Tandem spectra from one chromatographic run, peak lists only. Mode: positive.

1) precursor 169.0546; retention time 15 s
strong (>30%): 84.964
medium (5-30%): 68.988 86.999 95.064 101.025 102.975 105.008 110.013 118.040 128.023 133.991 138.970 148.963 156.978
weak (<5%): 100.031 137.047 138.003 141.975 158.976

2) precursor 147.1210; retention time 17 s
strong (>30%): 84.049 84.086
medium (5-30%): 85.089 87.049
weak (<5%): 67.060 84.967 102.095 105.008 113.014 118.038 130.091 131.022 133.038

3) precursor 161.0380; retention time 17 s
strong (>30%): 85.019 103.029 115.028 121.039 133.039 151.050
medium (5-30%): 70.070 83.055 84.965 86.999 101.064 102.095 105.008 113.013 119.023 123.040 125.022 131.023 134.041 135.037 149.034 156.981

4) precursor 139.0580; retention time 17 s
strong (>30%): 93.049 121.044
medium (5-30%): 68.055 81.050 86.999 94.053 95.065 96.074 97.044 110.040 119.040 122.047 136.936 137.050 139.055
weak (<5%): 84.965 98.980 105.049

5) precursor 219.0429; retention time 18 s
strong (>30%): 84.965 101.013 119.023 129.008 131.024 143.023 147.018 162.997
medium (5-30%): 98.982 111.009 113.012 121.022 131.006 137.033 148.020 149.018 153.013 155.022 161.032 173.034 189.039 190.992

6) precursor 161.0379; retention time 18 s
strong (>30%): 85.019 103.028 115.027 121.039 133.039 151.048
medium (5-30%): 84.085 84.965 86.998 98.981 100.028 101.011 101.065 102.096 105.008 113.013 119.023 123.018 131.024 134.040 149.033 161.035

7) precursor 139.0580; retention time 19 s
strong (>30%): 93.050 121.044
medium (5-30%): 81.050 86.998 94.054 95.065 96.073 98.980 110.039 119.039 122.047 137.050 139.054
weak (<5%): 66.040 91.057 93.026 97.044 101.013 103.059 105.010 123.018 128.023

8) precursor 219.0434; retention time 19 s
strong (>30%): 84.965 101.013 119.024 129.007 131.023 143.023 147.018 161.034
medium (5-30%): 98.980 113.013 120.023 121.022 130.009 131.007 137.034 148.018 149.016 155.023 159.017 162.997 173.035 189.040

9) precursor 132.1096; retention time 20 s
strong (>30%): 86.101
medium (5-30%): 69.075 70.069 84.086 84.966 102.097 119.024
weak (<5%): 123.016

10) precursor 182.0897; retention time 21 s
strong (>30%): 91.059 95.054 119.054 123.048 131.023 136.080 149.033
medium (5-30%): 77.044 92.062 103.058 104.111 105.049 107.053 109.069 113.012 118.069 137.083 147.048 153.019 154.038 171.029
weak (<5%): 151.032

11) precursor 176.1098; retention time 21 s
strong (>30%): 70.071 84.965 113.075
medium (5-30%): 87.050 98.064 98.981 100.995 102.975 105.008 110.979 113.012 116.075 119.022 128.990 130.092 131.006 131.022 147.004 149.020 149.030 154.947 159.079

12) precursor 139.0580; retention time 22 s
strong (>30%): 93.049 121.044
medium (5-30%): 81.050 94.047 95.064 97.044 110.040 119.040 122.048 137.050 139.055
weak (<5%): 66.040 82.020 82.045 92.030 103.058 105.048 120.045 121.069 123.061

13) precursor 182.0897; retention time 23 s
strong (>30%): 91.059 95.054 119.053 123.048 136.080
medium (5-30%): 105.049 107.054 113.012 118.070 131.023 137.082 147.049 149.034
weak (<5%): 77.043 92.063 103.060 109.069 120.057 124.053 132.024 148.044 171.028

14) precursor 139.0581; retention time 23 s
strong (>30%): 93.050 121.044
medium (5-30%): 66.040 81.050 94.052 95.065 110.038 119.040 137.050 139.055
weak (<5%): 82.046 92.029 97.044 105.050 122.045

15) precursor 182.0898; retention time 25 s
strong (>30%): 91.059 95.054 119.053 123.048 136.080
medium (5-30%): 92.062 105.049 107.053 118.069 131.023 137.084 147.047 149.033
weak (<5%): 77.043 103.058 109.068 113.013 117.063 120.057 124.051 148.042 165.058

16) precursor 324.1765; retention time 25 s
strong (>30%): 86.100 88.080 97.035 99.049 102.095 112.081 115.044 125.026 130.091 132.106 136.081 139.044 144.107 186.115 220.039 262.167 274.132 292.142 294.157 306.156
medium (5-30%): 158.122 218.141

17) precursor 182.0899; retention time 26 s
strong (>30%): 91.059 95.054 119.053 123.048 136.080
medium (5-30%): 92.062 105.049 107.053 118.069 131.023 147.048 149.034
weak (<5%): 77.044 103.059 109.070 113.013 117.061 120.057 124.053 137.083 148.044 165.058

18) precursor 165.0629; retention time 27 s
strong (>30%): 84.964 91.060 95.054 105.049 123.049 133.057 149.049
medium (5-30%): 77.044 96.058 103.059 104.054 116.053 117.047 119.053 120.059 120.084 124.054 134.063 135.034 153.042 159.034 160.042

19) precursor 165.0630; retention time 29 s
strong (>30%): 91.059 95.054 105.049 123.047 149.050
medium (5-30%): 77.043 84.965 94.045 96.058 103.058 104.054 116.038 116.053 117.047 119.053 120.061 120.085 124.055 133.057 135.033 159.037 160.043

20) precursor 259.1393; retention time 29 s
strong (>30%): 84.086 131.023 149.034 195.116 213.127 231.038
medium (5-30%): 84.050 86.102 113.012 114.059 132.022 132.105 142.055 151.032 159.018 168.107 170.085 177.029 195.038 203.043 213.029 233.044

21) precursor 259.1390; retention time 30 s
strong (>30%): 84.086 149.034 195.116 213.127 231.038
medium (5-30%): 86.103 113.013 114.059 130.055 131.023 132.105 142.053 143.023 150.034 168.106 170.085 177.027 195.020 195.040 213.029 215.142 232.037

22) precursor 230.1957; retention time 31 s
strong (>30%): 100.080 142.090
medium (5-30%): 70.070 84.085 86.101 86.996 98.998 114.095 116.076 117.008 119.023 126.059 131.023 143.023 159.020 161.034 177.026 185.033 186.080 187.013 205.025 230.192

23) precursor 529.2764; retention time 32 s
strong (>30%): 126.059 186.080 204.090 236.116
medium (5-30%): 132.105 138.059 144.070 168.070 187.085 205.096
weak (<5%): 84.051 127.044 127.061 130.089 145.074 237.120 264.037 268.038 366.139

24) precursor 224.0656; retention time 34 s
strong (>30%): 162.059
medium (5-30%): 116.054 134.064 144.049 164.037
weak (<5%): 84.085 106.070 107.053 132.085 136.046 138.060 160.052 163.064 171.026 173.031 189.039

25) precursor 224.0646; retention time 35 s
strong (>30%): 162.059
medium (5-30%): 116.053 134.064 138.059 144.050 163.063 164.039 189.040
weak (<5%): 84.087 106.071 107.053 117.062 126.061 130.091 136.044 136.937 148.082 149.032 171.030 172.051 173.034 178.076

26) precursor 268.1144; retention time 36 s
strong (>30%): 136.066 152.061
medium (5-30%): 84.085 120.084 135.033 136.043 137.050 137.111 150.059 153.049 221.168 266.192
weak (<5%): 96.051 119.040 149.014 160.049 162.055 165.061 205.173 209.044 216.992 222.176

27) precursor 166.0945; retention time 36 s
strong (>30%): 103.059 120.085
medium (5-30%): 84.965 91.059 93.074 95.054 104.060 105.049 121.089
weak (<5%): 77.044 79.060 107.054 119.075 133.056 159.036

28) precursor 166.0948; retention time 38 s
strong (>30%): 103.059 120.085
medium (5-30%): 91.059 93.074 104.062 105.049 121.088
weak (<5%): 77.044 79.059 95.054 107.053 119.077

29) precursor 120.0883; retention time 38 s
strong (>30%): 77.044 91.059 95.054 103.058 105.049
medium (5-30%): 77.027 93.075 102.050 104.062 106.053 118.069 120.085
weak (<5%): 92.063

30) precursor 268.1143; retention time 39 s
strong (>30%): 136.066 152.061
medium (5-30%): 84.087 120.084 130.093 135.034 137.050 137.070 137.112 150.059 153.045 162.058 221.171
weak (<5%): 96.049 110.038 110.077 116.077 123.048 140.076 196.032 204.030 266.186

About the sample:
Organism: Mus musculus
MS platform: impact
Preparation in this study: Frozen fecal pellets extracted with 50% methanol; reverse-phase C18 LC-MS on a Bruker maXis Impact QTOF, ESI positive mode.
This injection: health: Chagas disease (infected); latitude and longitude as deposited: 32.84 N, 117.26 W; material: feces; method: LC-MS C18 positive ESI, maXis Impact; time: day 21 post-infection; extract: 50% methanol; infection phase: post; treatment: Trypanosoma cruzi infection (CL+Luc)
